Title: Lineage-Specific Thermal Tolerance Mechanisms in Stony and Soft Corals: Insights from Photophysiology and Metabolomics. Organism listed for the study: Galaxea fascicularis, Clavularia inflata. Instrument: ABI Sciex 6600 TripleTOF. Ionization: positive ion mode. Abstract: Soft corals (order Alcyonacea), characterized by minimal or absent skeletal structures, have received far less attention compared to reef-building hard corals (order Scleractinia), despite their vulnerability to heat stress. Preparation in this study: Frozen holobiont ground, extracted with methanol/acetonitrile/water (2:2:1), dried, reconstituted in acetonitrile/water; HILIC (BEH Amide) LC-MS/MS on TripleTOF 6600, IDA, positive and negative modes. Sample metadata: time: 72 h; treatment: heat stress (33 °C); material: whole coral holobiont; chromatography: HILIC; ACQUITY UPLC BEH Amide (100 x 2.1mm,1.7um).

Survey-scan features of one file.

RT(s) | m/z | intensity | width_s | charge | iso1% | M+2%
363 | 98.071 | 6.5e6 | 9 | - | - | -
363 | 117.066 | 4.1e6 | 6 | - | - | -
363 | 186.112 | 3.7e6 | 5 | - | - | -
363 | 111.067 | 3.6e6 | 9 | - | - | -
363 | 95.060 | 3.0e6 | 42 | - | - | -
363 | 120.056 | 2.8e6 | 13 | - | - | -
363 | 100.112 | 2.0e6 | 11 | - | - | -
363 | 175.108 | 1.7e6 | 4 | - | - | -
363 | 114.066 | 1.7e6 | 10 | - | - | -
363 | 112.087 | 1.7e6 | 20 | - | - | -
363 | 123.067 | 1.5e6 | 11 | - | - | -
363 | 154.084 | 1.5e6 | 20 | - | - | -
363 | 186.077 | 1.3e6 | 12 | - | - | -
363 | 136.062 | 1.3e6 | 11 | - | - | -
363 | 152.082 | 1.2e6 | 11 | - | - | -
363 | 160.090 | 1.0e6 | 3 | - | - | -
363 | 176.082 | 9.5e5 | 13 | - | - | -
363 | 115.050 | 9.4e5 | 11 | - | - | -
363 | 166.097 | 8.7e5 | 13 | - | - | -
363 | 230.140 | 8.5e5 | 11 | - | - | -
363 | 177.087 | 8.7e6 | 4 | - | - | -
363 | 126.077 | 8.2e6 | 6 | - | - | -
363 | 99.055 | 5.8e6 | 6 | - | - | -
363 | 144.077 | 2.1e6 | 3 | - | - | -
363 | 250.128 | 1.9e6 | 6 | - | - | -
363 | 193.082 | 1.6e6 | 2 | - | - | -
363 | 204.087 | 1.5e6 | 9 | - | - | -
363 | 88.022 | 1.2e6 | 3 | - | - | -
363 | 216.098 | 1.2e6 | 3 | - | - | -
364 | 229.155 | 9.3e6 | 4 | 1 | 15 | -
364 | 170.118 | 5.2e6 | 4 | - | - | -
364 | 110.071 | 4.8e6 | 5 | - | - | -
364 | 96.056 | 4.4e6 | 7 | - | - | -
364 | 222.133 | 3.4e6 | 5 | - | - | -
364 | 240.063 | 2.8e6 | 2 | - | - | -
364 | 177.076 | 2.7e6 | 17 | - | - | -
364 | 75.055 | 1.9e6 | 11 | - | - | -
364 | 154.061 | 1.2e6 | 13 | - | - | -
365 | 184.097 | 7.7e6 | 3 | - | - | -
365 | 142.086 | 5.8e6 | 3 | - | - | -
365 | 204.123 | 2.9e6 | 5 | - | - | -
365 | 144.927 | 1.4e6 | 9 | - | - | -
365 | 102.055 | 1.2e6 | 5 | - | - | -
365 | 158.081 | 1.1e6 | 8 | - | - | -
365 | 245.106 | 1.1e6 | 3 | - | - | -
365 | 170.071 | 9.3e5 | 9 | - | - | -
365 | 188.118 | 8.4e5 | 11 | - | - | -
365 | 246.071 | 3.9e6 | 4 | - | - | -
365 | 317.134 | 2.4e6 | 4 | - | - | -
365 | 328.074 | 1.3e6 | 3 | - | - | -
365 | 139.061 | 8.3e5 | 11 | - | - | -
366 | 104.992 | 1.1e7 | 3 | - | - | -
366 | 196.097 | 2.0e6 | 5 | - | - | -
366 | 206.139 | 1.8e6 | 4 | - | - | -
367 | 104.071 | 4.3e6 | 3 | - | - | -
367 | 86.060 | 2.8e6 | 3 | - | - | -
367 | 189.123 | 1.9e6 | 3 | - | - | -
367 | 304.175 | 1.6e6 | 3 | - | - | -
367 | 180.978 | 1.2e6 | 7 | - | - | -
367 | 247.004 | 4.2e6 | 16 | - | - | -
367 | 245.001 | 3.1e6 | 3 | - | - | -
367 | 223.019 | 2.8e6 | 5 | - | - | -
367 | 262.981 | 2.7e6 | 16 | - | - | -
367 | 214.105 | 2.1e6 | 5 | - | - | -
367 | 132.077 | 1.7e6 | 9 | - | - | -
367 | 327.004 | 1.2e6 | 3 | - | - | -
367 | 162.103 | 1.0e6 | 3 | - | - | -
368 | 182.079 | 7.7e6 | 5 | - | - | -
368 | 184.133 | 3.9e6 | 4 | - | - | -
368 | 330.009 | 9.6e5 | 15 | - | - | -
369 | 314.903 | 4.4e6 | 9 | - | - | -
369 | 344.984 | 2.5e6 | 11 | - | - | -
369 | 420.867 | 1.8e6 | 8 | - | - | -
369 | 352.968 | 1.2e6 | 36 | - | - | -
369 | 889.748 | 1.0e6 | 7 | - | - | -
369 | 598.978 | 8.4e5 | 32 | - | - | -
369 | 1122.625 | 2.0e6 | 8 | - | - | -
369 | 910.721 | 2.0e6 | 7 | - | - | -
369 | 1007.666 | 1.7e6 | 5 | - | - | -
369 | 888.712 | 1.6e6 | 3 | - | - | -
369 | 660.780 | 1.4e6 | 7 | - | - | -
369 | 868.730 | 1.3e6 | 6 | - | - | -
369 | 354.895 | 1.3e6 | 7 | - | - | -
369 | 448.850 | 1.1e6 | 8 | - | - | -
369 | 189.000 | 1.1e6 | 4 | - | - | -
369 | 1060.649 | 1.1e6 | 7 | - | - | -
370 | 976.667 | 1.1e7 | 7 | 1 | 12 | -
370 | 822.741 | 7.4e6 | 7 | - | - | -
370 | 1082.632 | 5.0e6 | 7 | - | - | -
370 | 923.684 | 4.9e6 | 7 | - | - | -
370 | 77.969 | 4.3e6 | 7 | - | - | -
370 | 845.757 | 3.4e6 | 7 | - | - | -
370 | 1102.629 | 2.4e6 | 6 | - | - | -
370 | 996.667 | 2.4e6 | 7 | - | - | -
370 | 804.759 | 2.3e6 | 8 | - | - | -
370 | 751.775 | 2.2e6 | 7 | - | - | -
370 | 838.225 | 1.9e6 | 7 | 2 | 83 | -
370 | 941.720 | 1.8e6 | 7 | - | - | -
370 | 583.811 | 1.8e6 | 7 | - | - | -
370 | 1155.612 | 1.7e6 | 7 | - | - | -
370 | 73.197 | 1.6e6 | 7 | - | - | -
370 | 802.781 | 1.4e6 | 5 | - | - | -
370 | 766.744 | 1.3e6 | 7 | - | - | -
370 | 816.250 | 1.3e6 | 4 | - | - | -
370 | 849.222 | 1.3e6 | 7 | 2 | 135 | -
370 | 827.240 | 1.3e6 | 5 | - | - | -
370 | 278.944 | 1.2e6 | 5 | - | - | -
370 | 913.195 | 1.2e6 | 5 | - | - | -
370 | 84.971 | 1.2e6 | 5 | - | - | -
370 | 955.186 | 1.1e6 | 7 | - | - | -
370 | 1078.679 | 1.1e6 | 7 | - | - | -
370 | 944.190 | 9.9e5 | 8 | - | - | -
370 | 1036.691 | 9.9e5 | 7 | - | - | -
370 | 961.729 | 9.5e5 | 6 | - | - | -
370 | 77.641 | 8.8e5 | 7 | - | - | -
371 | 732.848 | 8.9e6 | 5 | 1 | 18 | -
371 | 822.782 | 7.6e6 | 5 | 1 | 22 | -
371 | 795.739 | 6.8e6 | 6 | 1 | 14 | -
371 | 890.703 | 5.8e6 | 6 | 1 | 15 | -
371 | 519.824 | 5.0e6 | 4 | - | - | -
371 | 932.703 | 4.8e6 | 7 | 1 | 22 | -
371 | 806.729 | 4.7e6 | 5 | - | - | -
371 | 752.758 | 4.6e6 | 3 | - | - | -
371 | 943.688 | 4.4e6 | 7 | - | - | -
371 | 742.756 | 4.3e6 | 7 | - | - | -
371 | 886.732 | 3.8e6 | 5 | - | - | -
371 | 1029.649 | 3.4e6 | 7 | - | - | -
371 | 965.676 | 3.4e6 | 6 | - | - | -
371 | 606.295 | 3.4e6 | 5 | 2 | 51 | -
371 | 904.783 | 3.3e6 | 3 | - | - | -
371 | 766.928 | 3.3e6 | 3 | - | - | -
371 | 864.750 | 2.9e6 | 5 | - | - | -
371 | 793.763 | 2.6e6 | 5 | - | - | -
371 | 626.291 | 2.6e6 | 6 | 2 | 51 | -
371 | 1058.671 | 2.6e6 | 4 | - | - | -
371 | 679.273 | 2.5e6 | 5 | 2 | 44 | -
371 | 952.707 | 2.4e6 | 5 | 1 | 44 | -
371 | 358.892 | 2.3e6 | 8 | - | - | -
371 | 466.842 | 2.2e6 | 5 | - | - | -
371 | 210.956 | 2.0e6 | 5 | - | - | -
371 | 794.749 | 2.0e6 | 4 | - | - | -
371 | 921.712 | 1.9e6 | 7 | - | - | -
371 | 938.864 | 1.9e6 | 3 | - | - | -
371 | 964.686 | 1.8e6 | 5 | - | - | -
371 | 785.238 | 1.8e6 | 5 | 2 | 73 | -
371 | 241.975 | 1.6e6 | 4 | - | - | -
371 | 871.205 | 1.6e6 | 6 | 2 | 125 | -
371 | 847.731 | 1.5e6 | 3 | - | - | -
371 | 992.698 | 1.4e6 | 5 | 1 | 91 | -
371 | 891.206 | 1.3e6 | 5 | 2 | 68 | -
371 | 1111.653 | 1.3e6 | 5 | - | - | -
371 | 754.248 | 1.2e6 | 5 | - | - | -
371 | 148.993 | 1.2e6 | 6 | - | - | -
371 | 700.279 | 1.2e6 | 4 | - | - | -
371 | 488.842 | 1.1e6 | 7 | - | - | -
371 | 1144.630 | 1.0e6 | 6 | - | - | -
371 | 87.977 | 9.8e5 | 6 | - | - | -
371 | 1113.632 | 9.5e5 | 7 | - | - | -
371 | 859.223 | 9.5e5 | 5 | - | - | -
371 | 974.694 | 8.9e5 | 6 | - | - | -
371 | 963.704 | 8.4e5 | 6 | - | - | -
371 | 578.961 | 1.3e7 | 3 | 1 | 12 | -
371 | 750.896 | 1.2e7 | 5 | 1 | 16 | -
371 | 726.936 | 1.2e7 | 3 | 1 | 17 | -
371 | 674.806 | 1.1e7 | 7 | 1 | 31 | 17
371 | 774.858 | 9.4e6 | 4 | 1 | 18 | -
371 | 684.925 | 8.9e6 | 4 | 1 | 22 | -
371 | 832.900 | 8.4e6 | 3 | - | - | -
371 | 572.806 | 8.2e6 | 6 | 1 | 9 | -
371 | 817.720 | 7.9e6 | 6 | 1 | 18 | -
371 | 848.720 | 7.8e6 | 6 | 1 | 23 | -
371 | 702.975 | 7.6e6 | 3 | - | - | -
371 | 780.770 | 6.9e6 | 5 | 1 | 47 | 29
371 | 646.794 | 6.9e6 | 3 | - | - | -
371 | 856.861 | 6.6e6 | 3 | - | - | -
371 | 756.808 | 6.5e6 | 5 | 1 | 26 | -
371 | 808.938 | 6.5e6 | 3 | - | - | -
371 | 666.790 | 6.4e6 | 3 | 1 | 39 | -
371 | 798.819 | 6.4e6 | 5 | 1 | 14 | -
371 | 790.889 | 5.8e6 | 5 | - | - | -
371 | 594.802 | 5.4e6 | 6 | - | - | -
371 | 859.711 | 5.1e6 | 7 | - | - | -
371 | 814.850 | 4.4e6 | 4 | - | - | -
371 | 901.701 | 4.3e6 | 3 | - | - | -
371 | 719.772 | 4.3e6 | 4 | 1 | 66 | -
371 | 147.115 | 4.2e6 | 5 | - | - | -
371 | 499.828 | 4.2e6 | 5 | - | - | -
371 | 687.796 | 4.0e6 | 4 | - | - | -
371 | 597.011 | 3.5e6 | 3 | - | - | -
371 | 660.965 | 3.4e6 | 4 | - | - | -
371 | 707.792 | 3.4e6 | 3 | - | - | -
371 | 254.983 | 3.4e6 | 5 | - | - | -
371 | 846.742 | 3.3e6 | 5 | - | - | -
371 | 390.994 | 3.2e6 | 4 | - | - | -
371 | 472.997 | 3.2e6 | 4 | - | - | -
371 | 866.729 | 3.2e6 | 7 | - | - | -
371 | 838.811 | 3.1e6 | 3 | - | - | -
371 | 928.744 | 3.1e6 | 4 | - | - | -
371 | 815.748 | 3.0e6 | 7 | - | - | -
371 | 784.978 | 2.9e6 | 3 | - | - | -
371 | 862.772 | 2.9e6 | 5 | - | - | -
371 | 553.814 | 2.9e6 | 7 | 1 | 36 | -
371 | 728.797 | 2.8e6 | 3 | - | - | -
371 | 541.819 | 2.8e6 | 5 | - | - | -
371 | 748.793 | 2.7e6 | 3 | - | - | -
371 | 760.774 | 2.6e6 | 5 | - | - | -
371 | 540.829 | 2.6e6 | 3 | - | - | -
371 | 659.277 | 2.6e6 | 5 | - | - | -
371 | 712.259 | 2.5e6 | 6 | 2 | 52 | -
371 | 168.099 | 2.5e6 | 3 | - | - | -
371 | 769.799 | 2.4e6 | 3 | - | - | -
371 | 899.726 | 2.4e6 | 3 | - | - | -
371 | 1034.711 | 2.3e6 | 4 | - | - | -
371 | 858.722 | 2.2e6 | 4 | - | - | -
371 | 880.822 | 2.2e6 | 4 | - | - | -
371 | 878.718 | 2.2e6 | 4 | 1 | 44 | -
371 | 911.704 | 2.2e6 | 5 | - | - | -
371 | 818.223 | 2.1e6 | 5 | 2 | 66 | -
371 | 914.901 | 2.1e6 | 3 | - | - | -
371 | 825.738 | 2.1e6 | 4 | - | - | -
371 | 1188.596 | 2.0e6 | 8 | - | - | -
371 | 804.732 | 2.0e6 | 6 | - | - | -
371 | 805.740 | 2.0e6 | 4 | - | - | -
371 | 411.010 | 1.9e6 | 11 | - | - | -
371 | 930.725 | 1.9e6 | 7 | - | - | -
371 | 890.942 | 1.8e6 | 3 | - | - | -
371 | 872.892 | 1.8e6 | 3 | - | - | -
371 | 642.829 | 1.8e6 | 3 | - | - | -
371 | 1135.614 | 1.8e6 | 7 | - | - | -
371 | 553.312 | 1.7e6 | 5 | - | - | -
371 | 906.763 | 1.7e6 | 5 | - | - | -
371 | 742.968 | 1.6e6 | 3 | - | - | -
371 | 614.812 | 1.6e6 | 5 | - | - | -
371 | 1037.668 | 1.6e6 | 3 | 1 | 88 | -
371 | 1005.691 | 1.6e6 | 5 | - | - | -
371 | 679.014 | 1.6e6 | 3 | - | - | -
371 | 835.756 | 1.6e6 | 5 | - | - | -
371 | 931.704 | 1.5e6 | 5 | - | - | -
371 | 896.854 | 1.5e6 | 3 | - | - | -
371 | 667.293 | 1.3e6 | 3 | - | - | -
371 | 807.231 | 1.2e6 | 6 | - | - | -
371 | 1123.634 | 1.2e6 | 5 | - | - | -
371 | 493.013 | 1.1e6 | 8 | - | - | -
371 | 172.980 | 1.1e6 | 4 | - | - | -
371 | 1025.694 | 1.1e6 | 6 | - | - | -
371 | 384.908 | 1.1e6 | 4 | - | - | -
371 | 109.026 | 1.1e6 | 3 | - | - | -
371 | 302.905 | 1.0e6 | 4 | - | - | -
371 | 74.322 | 1.0e6 | 3 | - | - | -
371 | 212.972 | 1.0e6 | 5 | - | - | -
371 | 972.708 | 9.7e5 | 4 | - | - | -
371 | 595.303 | 9.6e5 | 3 | - | - | -
371 | 71.659 | 9.5e5 | 3 | - | - | -
371 | 90.977 | 9.3e5 | 4 | - | - | -
371 | 1050.150 | 9.0e5 | 7 | - | - | -
371 | 426.988 | 8.4e5 | 14 | - | - | -
372 | 837.723 | 9.1e6 | 6 | 1 | 17 | -
372 | 731.753 | 8.1e6 | 6 | 1 | 14 | -
372 | 784.737 | 6.9e6 | 6 | 1 | 19 | -
372 | 753.747 | 5.7e6 | 7 | - | - | -
372 | 1016.659 | 5.3e6 | 7 | 1 | 32 | 53
372 | 826.739 | 5.0e6 | 7 | 1 | 13 | -
372 | 689.775 | 3.4e6 | 5 | - | - | -
372 | 1049.646 | 3.0e6 | 7 | - | - | -
372 | 912.693 | 3.0e6 | 7 | - | - | -
372 | 765.742 | 2.6e6 | 7 | - | - | -
372 | 762.766 | 2.6e6 | 5 | - | - | -
372 | 447.850 | 2.4e6 | 7 | - | - | -
372 | 824.758 | 2.2e6 | 6 | - | - | -
372 | 773.757 | 2.1e6 | 5 | - | - | -
372 | 984.686 | 1.7e6 | 4 | 1 | 74 | -
372 | 765.241 | 1.7e6 | 5 | - | - | -
372 | 844.724 | 1.7e6 | 6 | - | - | -
372 | 732.256 | 1.7e6 | 6 | 2 | 66 | -
372 | 900.715 | 1.6e6 | 3 | - | - | -
372 | 994.703 | 1.6e6 | 6 | - | - | -
372 | 1070.652 | 1.5e6 | 8 | - | - | -
372 | 796.240 | 1.5e6 | 5 | 2 | 65 | -
372 | 1164.634 | 1.4e6 | 6 | - | - | -
372 | 709.784 | 1.3e6 | 6 | - | - | -
372 | 400.903 | 1.2e6 | 6 | - | - | -
372 | 860.211 | 1.2e6 | 5 | - | - | -
372 | 424.864 | 1.2e6 | 7 | - | - | -
372 | 908.744 | 1.2e6 | 6 | - | - | -
372 | 924.186 | 1.1e6 | 6 | - | - | -
372 | 1100.668 | 1.1e6 | 6 | - | - | -
372 | 718.796 | 1.1e6 | 6 | - | - | -
372 | 573.307 | 1.1e6 | 5 | 2 | 71 | -
372 | 1140.679 | 9.4e5 | 5 | - | - | -
372 | 396.906 | 9.0e5 | 5 | - | - | -
372 | 318.900 | 8.9e5 | 8 | - | - | -
373 | 168.946 | 1.1e7 | 9 | - | - | -
373 | 659.778 | 4.2e6 | 7 | - | - | -
373 | 636.792 | 3.7e6 | 7 | - | - | -
373 | 487.843 | 2.3e6 | 7 | - | - | -
373 | 276.914 | 1.8e6 | 7 | - | - | -
373 | 530.828 | 1.7e6 | 7 | - | - | -
373 | 529.853 | 1.7e6 | 7 | 1 | 49 | -
373 | 877.748 | 1.3e6 | 6 | - | - | -
373 | 252.928 | 1.2e6 | 8 | - | - | -
373 | 382.879 | 1.2e6 | 7 | - | - | -
373 | 647.784 | 1.0e6 | 7 | - | - | -
373 | 104.997 | 9.9e5 | 8 | - | - | -
373 | 966.176 | 9.6e5 | 8 | - | - | -
373 | 570.847 | 8.7e5 | 7 | - | - | -
373 | 208.938 | 5.9e6 | 9 | - | - | -
373 | 381.878 | 2.2e6 | 8 | - | - | -
374 | 329.007 | 4.7e6 | 16 | - | - | -
375 | 281.105 | 1.2e6 | 6 | - | - | -
375 | 193.053 | 9.1e6 | 3 | - | - | -
375 | 176.128 | 8.6e6 | 4 | - | - | -
375 | 347.145 | 7.6e6 | 3 | - | - | -
375 | 274.126 | 4.6e6 | 3 | - | - | -
375 | 215.052 | 3.6e6 | 3 | - | - | -
375 | 118.086 | 1.8e6 | 3 | - | - | -
376 | 245.150 | 9.8e5 | 8 | - | - | -
377 | 99.044 | 7.8e6 | 3 | - | - | -
377 | 180.073 | 5.1e6 | 5 | - | - | -
377 | 71.013 | 1.3e6 | 3 | - | - | -
377 | 232.167 | 5.1e6 | 5 | - | - | -
377 | 114.091 | 4.2e6 | 84 | - | - | -
377 | 89.023 | 1.3e6 | 4 | - | - | -
377 | 180.978 | 1.3e6 | 9 | - | - | -
377 | 145.133 | 1.2e6 | 3 | - | - | -
378 | 126.077 | 6.1e6 | 6 | - | - | -
378 | 80.050 | 1.6e6 | 12 | - | - | -
379 | 238.128 | 1.0e7 | 6 | 1 | 9 | -
379 | 220.118 | 6.1e6 | 5 | - | - | -
379 | 188.128 | 5.2e6 | 9 | 1 | 10 | -
379 | 118.086 | 4.5e6 | 3 | - | - | -
379 | 110.071 | 3.9e6 | 7 | - | - | -
379 | 104.107 | 1.1e7 | 11 | - | - | -
379 | 258.110 | 6.8e6 | 3 | - | - | -
380 | 162.112 | 1.2e7 | 27 | 1 | 10 | -
380 | 204.134 | 5.7e6 | 13 | - | - | -
380 | 239.026 | 2.3e6 | 13 | - | - | -
380 | 190.108 | 2.3e6 | 20 | - | - | -
380 | 217.154 | 1.4e6 | 3 | - | - | -
380 | 154.084 | 8.2e5 | 25 | - | - | -
381 | 131.034 | 8.8e6 | 3 | - | - | -
381 | 126.077 | 8.1e6 | 7 | - | - | -
381 | 101.060 | 4.9e6 | 5 | - | - | -
381 | 163.079 | 4.9e6 | 4 | - | - | -
381 | 111.067 | 3.7e6 | 13 | - | - | -
381 | 174.124 | 3.3e6 | 43 | - | - | -
381 | 236.149 | 1.8e6 | 11 | - | - | -
381 | 280.092 | 1.7e6 | 4 | - | - | -
381 | 102.055 | 1.2e6 | 7 | - | - | -
381 | 146.067 | 8.4e5 | 36 | - | - | -
381 | 148.060 | 6.9e6 | 5 | - | - | -
381 | 130.050 | 3.4e6 | 7 | - | - | -
381 | 84.045 | 3.2e6 | 6 | - | - | -
381 | 171.076 | 3.0e6 | 45 | - | - | -
381 | 214.006 | 2.5e6 | 5 | - | - | -
381 | 243.098 | 1.4e6 | 5 | - | - | -
381 | 113.060 | 1.1e6 | 68 | - | - | -
381 | 397.198 | 9.5e5 | 9 | - | - | -
381 | 303.155 | 9.3e5 | 16 | - | - | -
381 | 235.092 | 8.8e5 | 6 | - | - | -
381 | 190.118 | 8.2e5 | 31 | - | - | -
382 | 174.076 | 5.1e6 | 5 | - | - | -
382 | 261.108 | 4.4e6 | 4 | 1 | 12 | -
382 | 303.118 | 1.3e6 | 3 | - | - | -
382 | 296.009 | 1.2e6 | 7 | - | - | -
382 | 214.143 | 1.2e6 | 6 | - | - | -
382 | 253.999 | 1.2e6 | 4 | - | - | -
382 | 359.963 | 9.1e5 | 4 | - | - | -
382 | 347.145 | 1.1e7 | 3 | 1 | 16 | -
382 | 177.087 | 4.1e6 | 16 | 1 | 9 | -
382 | 108.056 | 3.6e6 | 7 | - | - | -
382 | 190.144 | 1.9e6 | 33 | - | - | -
382 | 329.058 | 1.7e6 | 26 | - | - | -
382 | 199.098 | 1.0e6 | 136 | - | - | -
382 | 175.072 | 1.0e6 | 5 | - | - | -
383 | 174.113 | 3.5e6 | 50 | - | - | -
383 | 158.118 | 3.3e6 | 49 | - | - | -
383 | 135.067 | 2.1e6 | 12 | - | - | -
383 | 229.118 | 1.4e6 | 5 | - | - | -
384 | 262.128 | 1.2e7 | 3 | 1 | 12 | -
384 | 83.060 | 7.6e6 | 13 | - | - | -
384 | 98.071 | 6.7e6 | 5 | - | - | -
384 | 282.118 | 4.5e6 | 4 | - | - | -
384 | 192.114 | 2.8e6 | 31 | - | - | -
384 | 248.095 | 1.8e6 | 5 | - | - | -
384 | 220.064 | 1.3e6 | 3 | - | - | -
384 | 132.077 | 1.2e6 | 26 | - | - | -
384 | 201.088 | 1.0e6 | 100 | - | - | -
384 | 177.114 | 9.7e5 | 126 | - | - | -
384 | 131.082 | 8.3e5 | 33 | - | - | -
384 | 100.051 | 4.8e6 | 9 | - | - | -
384 | 194.127 | 2.8e6 | 38 | - | - | -
384 | 365.105 | 1.4e6 | 5 | - | - | -
384 | 127.073 | 1.3e6 | 11 | - | - | -
384 | 223.108 | 9.5e5 | 5 | - | - | -
385 | 276.144 | 9.4e6 | 3 | 1 | 13 | -
385 | 148.097 | 2.5e6 | 50 | - | - | -
385 | 192.112 | 2.3e6 | 39 | - | - | -
385 | 270.156 | 1.8e6 | 7 | - | - | -
385 | 198.053 | 1.1e6 | 27 | - | - | -
385 | 192.138 | 9.8e5 | 33 | - | - | -
